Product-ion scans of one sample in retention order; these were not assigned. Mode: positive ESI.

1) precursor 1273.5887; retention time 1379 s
Mass | norm. int.
----- | -----
637.303 | 256
581.241 | 1000
525.178 | 243
469.119 | 29
393.084 | 69
337.026 | 39

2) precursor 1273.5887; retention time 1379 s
Mass | norm. int.
----- | -----
637.332 | 1000
581.264 | 386
525.198 | 144
469.141 | 26

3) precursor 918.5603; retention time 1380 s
Mass | norm. int.
----- | -----
583.246 | 822
582.244 | 1000
581.241 | 424
527.184 | 343
526.181 | 557
525.178 | 303
394.088 | 240
393.085 | 282
338.026 | 120
337.023 | 241

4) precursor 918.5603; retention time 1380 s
Mass | norm. int.
----- | -----
639.372 | 1000
638.432 | 976
637.456 | 343
583.357 | 32
582.364 | 36
281.209 | 41
280.234 | 45

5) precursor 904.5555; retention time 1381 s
Mass | norm. int.
----- | -----
637.303 | 308
581.241 | 1000
525.178 | 228
393.085 | 60
337.023 | 20
268.263 | 31

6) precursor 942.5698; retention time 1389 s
Mass | norm. int.
----- | -----
637.303 | 298
581.241 | 1000
525.178 | 221
393.085 | 66
337.022 | 23

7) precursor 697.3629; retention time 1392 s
Mass | norm. int.
----- | -----
659.285 | 93
637.303 | 213
581.241 | 1000
525.177 | 254
413.041 | 21
393.085 | 81
337.023 | 25

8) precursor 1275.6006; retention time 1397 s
Mass | norm. int.
----- | -----
639.384 | 601
638.386 | 1000
637.410 | 631
583.350 | 198
582.343 | 390
581.311 | 271
527.244 | 53
526.239 | 117
525.248 | 114
469.255 | 32

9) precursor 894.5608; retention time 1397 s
Mass | norm. int.
----- | -----
659.285 | 165
639.310 | 807
638.307 | 685
637.303 | 188
583.247 | 881
582.244 | 1000
581.242 | 342
493.111 | 156
257.266 | 122
256.263 | 146

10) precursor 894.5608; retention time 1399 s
Mass | norm. int.
----- | -----
659.470 | 23
640.082 | 27
639.383 | 1000
638.448 | 880
637.471 | 244
583.345 | 23
582.380 | 24

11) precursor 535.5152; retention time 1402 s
Mass | norm. int.
----- | -----
519.251 | 42
518.539 | 34
517.486 | 53
503.158 | 32
281.122 | 22
280.244 | 1000
268.271 | 257
263.227 | 85
256.255 | 116
245.250 | 46

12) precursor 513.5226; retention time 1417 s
Mass | norm. int.
----- | -----
472.804 | 43
433.759 | 47
323.361 | 48
305.198 | 51
267.766 | 49
258.269 | 484
257.266 | 1000
256.262 | 551

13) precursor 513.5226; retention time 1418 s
Mass | norm. int.
----- | -----
258.245 | 537
257.252 | 1000
256.272 | 518

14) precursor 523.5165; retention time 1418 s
Mass | norm. int.
----- | -----
506.359 | 192
395.378 | 21
184.073 | 1000
104.106 | 361

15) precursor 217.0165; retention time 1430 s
Mass | norm. int.
----- | -----
199.134 | 790
189.185 | 145
176.018 | 163
175.130 | 296
173.060 | 971
161.119 | 157
157.047 | 702
155.045 | 1000
147.169 | 281
133.075 | 166

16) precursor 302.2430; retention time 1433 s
Mass | norm. int.
----- | -----
285.249 | 178
284.327 | 1000
283.292 | 27
271.186 | 39
267.335 | 26
266.275 | 45
260.189 | 29
244.269 | 33
204.182 | 28
174.222 | 26

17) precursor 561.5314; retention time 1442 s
Mass | norm. int.
----- | -----
561.535 | 816
544.515 | 270
543.500 | 516
503.475 | 123
501.406 | 186
476.157 | 105
306.322 | 1000
294.291 | 256
289.335 | 150
256.297 | 97

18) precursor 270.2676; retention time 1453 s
Mass | norm. int.
----- | -----
235.224 | 1000
225.257 | 152
210.185 | 196
185.159 | 143
183.181 | 162
165.191 | 109
149.177 | 124
137.150 | 160
130.062 | 170
102.093 | 221

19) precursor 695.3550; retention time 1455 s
Mass | norm. int.
----- | -----
677.279 | 1000
663.537 | 466
637.151 | 507
635.631 | 488
619.733 | 287
611.289 | 430
610.253 | 461
597.670 | 360
596.505 | 718
376.282 | 266

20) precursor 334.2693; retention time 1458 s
Mass | norm. int.
----- | -----
334.270 | 224
304.260 | 1000

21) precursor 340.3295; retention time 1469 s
Mass | norm. int.
----- | -----
322.271 | 1000
309.103 | 125
298.225 | 337
291.275 | 232
284.142 | 116
280.121 | 221
267.261 | 401
265.216 | 116
214.063 | 109
185.982 | 162

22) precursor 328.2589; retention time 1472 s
Mass | norm. int.
----- | -----
311.276 | 56
310.323 | 1000
282.306 | 47
268.312 | 26
267.252 | 59

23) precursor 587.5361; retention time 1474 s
Mass | norm. int.
----- | -----
570.452 | 265
569.470 | 405
527.427 | 107
446.927 | 209
446.135 | 312
370.317 | 112
306.192 | 1000
289.258 | 115
282.275 | 485
271.330 | 92

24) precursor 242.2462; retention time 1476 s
Mass | norm. int.
----- | -----
225.193 | 708
224.157 | 1000
207.229 | 354
206.224 | 399
171.167 | 37
158.135 | 31
156.110 | 36
150.150 | 36
143.138 | 29
102.138 | 38

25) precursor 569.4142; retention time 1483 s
Mass | norm. int.
----- | -----
552.425 | 174
551.498 | 444
525.477 | 71
509.395 | 162
508.582 | 68
484.433 | 92
429.516 | 82
428.668 | 233
288.284 | 1000
283.291 | 68

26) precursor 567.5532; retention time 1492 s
Mass | norm. int.
----- | -----
549.500 | 25
495.400 | 36
286.244 | 204
285.251 | 731
284.261 | 1000
283.273 | 638
282.274 | 154
267.310 | 40
266.217 | 42
249.203 | 28

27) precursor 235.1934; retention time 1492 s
Mass | norm. int.
----- | -----
217.194 | 250
193.020 | 1000
179.106 | 184
157.000 | 132
128.953 | 170
128.857 | 92
123.116 | 157
110.074 | 104
92.010 | 107

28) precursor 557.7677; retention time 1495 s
Mass | norm. int.
----- | -----
540.541 | 1000
539.348 | 622
522.364 | 244
515.432 | 409
498.410 | 205
497.387 | 506
483.337 | 232
418.026 | 248
417.102 | 504
181.000 | 182

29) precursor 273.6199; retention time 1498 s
Mass | norm. int.
----- | -----
258.793 | 128
257.219 | 291
256.263 | 333
255.232 | 1000
245.137 | 171
231.183 | 245
228.206 | 129
215.197 | 123
213.168 | 178
175.054 | 139

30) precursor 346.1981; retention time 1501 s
Mass | norm. int.
----- | -----
344.147 | 205
343.334 | 210
329.314 | 335
328.288 | 843
303.208 | 208
282.300 | 1000
280.348 | 832
265.217 | 183
261.105 | 195
245.277 | 253

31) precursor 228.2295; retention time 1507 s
Mass | norm. int.
----- | -----
211.213 | 656
210.169 | 1000
193.179 | 309
192.229 | 375
191.158 | 70
186.153 | 56
168.092 | 69
128.109 | 99
111.133 | 52
102.090 | 156

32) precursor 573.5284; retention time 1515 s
Mass | norm. int.
----- | -----
573.524 | 1000
556.489 | 617
555.521 | 537
538.590 | 162
513.315 | 165
488.073 | 193
441.423 | 114
433.877 | 442
304.319 | 695
292.245 | 104

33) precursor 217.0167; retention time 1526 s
Mass | norm. int.
----- | -----
199.135 | 1000
176.066 | 150
175.185 | 265
173.090 | 771
161.114 | 118
157.009 | 810
155.130 | 896
133.079 | 114
129.054 | 91
115.054 | 138

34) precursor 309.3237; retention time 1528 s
Mass | norm. int.
----- | -----
292.307 | 118
291.256 | 1000
273.297 | 114
267.194 | 106
251.162 | 132
249.032 | 98
225.243 | 97
207.223 | 131
123.048 | 111
111.084 | 114

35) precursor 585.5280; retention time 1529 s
Mass | norm. int.
----- | -----
585.526 | 726
568.484 | 210
567.580 | 261
525.578 | 463
497.451 | 409
451.119 | 427
450.410 | 482
444.810 | 631
443.932 | 806
304.263 | 1000

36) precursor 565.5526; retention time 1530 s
Mass | norm. int.
----- | -----
284.252 | 554
283.256 | 1000
282.282 | 493
266.314 | 32
248.228 | 24

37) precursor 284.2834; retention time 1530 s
Mass | norm. int.
----- | -----
267.235 | 191
266.273 | 1000
249.219 | 112
248.257 | 613
247.240 | 30
213.171 | 27
199.167 | 29
192.179 | 29
178.125 | 28
164.116 | 32

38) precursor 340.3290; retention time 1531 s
Mass | norm. int.
----- | -----
323.244 | 187
322.274 | 1000
312.367 | 220
304.200 | 144
280.205 | 95
269.246 | 123
266.165 | 117
265.246 | 109
200.058 | 90
185.931 | 123

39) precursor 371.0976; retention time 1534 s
Mass | norm. int.
----- | -----
355.069 | 922
335.201 | 92
310.309 | 108
299.061 | 66
285.009 | 1000
281.050 | 145
266.998 | 850
195.035 | 619
116.968 | 113
106.086 | 69

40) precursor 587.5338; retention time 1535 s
Mass | norm. int.
----- | -----
531.263 | 1000
523.142 | 159
344.984 | 143
262.251 | 109
247.755 | 132
205.863 | 127
195.096 | 155
190.980 | 146
126.099 | 118
98.975 | 109

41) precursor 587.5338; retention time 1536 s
Mass | norm. int.
----- | -----
570.485 | 392
569.517 | 661
532.344 | 320
531.440 | 1000
530.739 | 207
453.146 | 247
447.184 | 467
446.208 | 422
306.364 | 415
282.282 | 225

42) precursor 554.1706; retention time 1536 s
Mass | norm. int.
----- | -----
537.468 | 500
536.394 | 867
535.635 | 177
369.397 | 188
284.231 | 806
283.321 | 1000
282.323 | 603
272.301 | 331
271.242 | 774
270.272 | 334

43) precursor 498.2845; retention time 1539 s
Mass | norm. int.
----- | -----
481.446 | 107
480.442 | 263
479.448 | 43
462.363 | 27
454.432 | 25
438.371 | 42
436.470 | 22
326.389 | 122
304.335 | 92
216.911 | 1000

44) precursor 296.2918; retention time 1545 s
Mass | norm. int.
----- | -----
279.212 | 1000
265.216 | 923
247.207 | 988
226.156 | 407
212.158 | 362
198.114 | 426
184.081 | 361
170.074 | 384
156.078 | 385
142.021 | 356

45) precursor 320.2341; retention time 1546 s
Mass | norm. int.
----- | -----
303.325 | 1000
302.333 | 463
292.293 | 115
285.302 | 402
284.225 | 107
275.314 | 73
260.323 | 132
205.224 | 94
193.175 | 61
139.155 | 86

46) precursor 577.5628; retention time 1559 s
Mass | norm. int.
----- | -----
517.424 | 696
452.980 | 399
282.790 | 399
265.251 | 562
239.236 | 501
135.115 | 487
128.953 | 440
123.117 | 668
109.101 | 809
95.085 | 1000

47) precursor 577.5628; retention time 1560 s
Mass | norm. int.
----- | -----
568.997 | 40
560.548 | 188
559.472 | 323
517.435 | 75
492.937 | 61
308.332 | 216
296.262 | 1000
295.105 | 55
282.320 | 93
265.327 | 77

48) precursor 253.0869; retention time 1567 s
Mass | norm. int.
----- | -----
236.230 | 408
235.195 | 1000
218.251 | 134
217.236 | 206
210.987 | 783
196.191 | 189
195.034 | 690
192.956 | 510
138.130 | 98
59.091 | 249

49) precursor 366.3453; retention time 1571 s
Mass | norm. int.
----- | -----
349.310 | 863
348.210 | 415
324.361 | 1000
198.125 | 387
191.796 | 332
149.136 | 343
124.120 | 410
123.116 | 990

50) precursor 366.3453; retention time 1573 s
Mass | norm. int.
----- | -----
349.347 | 597
348.372 | 1000
331.316 | 111
324.332 | 110
308.385 | 111
306.202 | 204
282.190 | 87
279.125 | 61
212.182 | 84
124.119 | 71

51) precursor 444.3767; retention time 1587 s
Mass | norm. int.
----- | -----
427.336 | 1000
426.283 | 749
400.250 | 124
385.314 | 169
384.318 | 301
365.334 | 128
347.331 | 172
311.280 | 853
304.258 | 181
176.974 | 716

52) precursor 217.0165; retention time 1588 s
Mass | norm. int.
----- | -----
199.121 | 877
189.238 | 107
175.970 | 145
175.107 | 381
173.068 | 895
161.209 | 125
157.067 | 1000
155.138 | 714
129.098 | 107
115.104 | 94

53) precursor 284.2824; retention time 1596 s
Mass | norm. int.
----- | -----
267.209 | 277
266.228 | 1000
265.286 | 38
249.210 | 148
248.202 | 588
247.188 | 34
213.146 | 32
199.125 | 33
164.065 | 32
150.047 | 27

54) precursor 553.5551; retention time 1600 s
Mass | norm. int.
----- | -----
536.540 | 275
535.455 | 537
493.505 | 155
469.270 | 103
311.337 | 188
284.288 | 732
283.294 | 1000
272.314 | 327
271.287 | 879
270.292 | 686

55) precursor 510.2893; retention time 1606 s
Mass | norm. int.
----- | -----
510.291 | 196
467.249 | 59
449.238 | 1000
185.990 | 23
184.073 | 83
167.979 | 424
124.937 | 45
104.107 | 225

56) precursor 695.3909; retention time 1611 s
Mass | norm. int.
----- | -----
695.393 | 105
686.108 | 25
637.340 | 1000
581.276 | 359
530.397 | 25
525.994 | 27
465.024 | 24
449.236 | 28
432.486 | 26
353.187 | 119

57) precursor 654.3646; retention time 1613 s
Mass | norm. int.
----- | -----
637.386 | 1000
636.345 | 100
596.476 | 47
594.791 | 35
593.252 | 39
569.348 | 53
511.527 | 41
316.340 | 35
280.326 | 32
195.065 | 39

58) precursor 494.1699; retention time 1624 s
Mass | norm. int.
----- | -----
477.405 | 167
476.473 | 988
475.378 | 1000
458.171 | 133
449.997 | 73
436.469 | 129
434.411 | 204
409.099 | 62
404.372 | 62
339.352 | 210

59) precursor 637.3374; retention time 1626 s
Mass | norm. int.
----- | -----
637.340 | 1000
581.281 | 972
525.220 | 244
525.155 | 34
393.086 | 29
353.187 | 987
297.124 | 115
241.062 | 72
239.083 | 25
165.031 | 135

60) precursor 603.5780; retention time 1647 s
Mass | norm. int.
----- | -----
586.586 | 93
585.504 | 108
545.464 | 91
544.740 | 39
543.486 | 71
493.266 | 53
308.277 | 1000
296.268 | 445
291.320 | 146
273.184 | 37

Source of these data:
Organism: Homo sapiens
MS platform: LTQ Orbitrap Velos
Study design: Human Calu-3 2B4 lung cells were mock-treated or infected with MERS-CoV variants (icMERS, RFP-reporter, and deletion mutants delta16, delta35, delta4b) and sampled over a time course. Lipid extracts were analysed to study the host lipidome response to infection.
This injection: material: Calu-3 2B4 cells; method: lipidomics, positive mode; time: 7 hours; treatment: MERS-CoV expressing RFP infection
Title: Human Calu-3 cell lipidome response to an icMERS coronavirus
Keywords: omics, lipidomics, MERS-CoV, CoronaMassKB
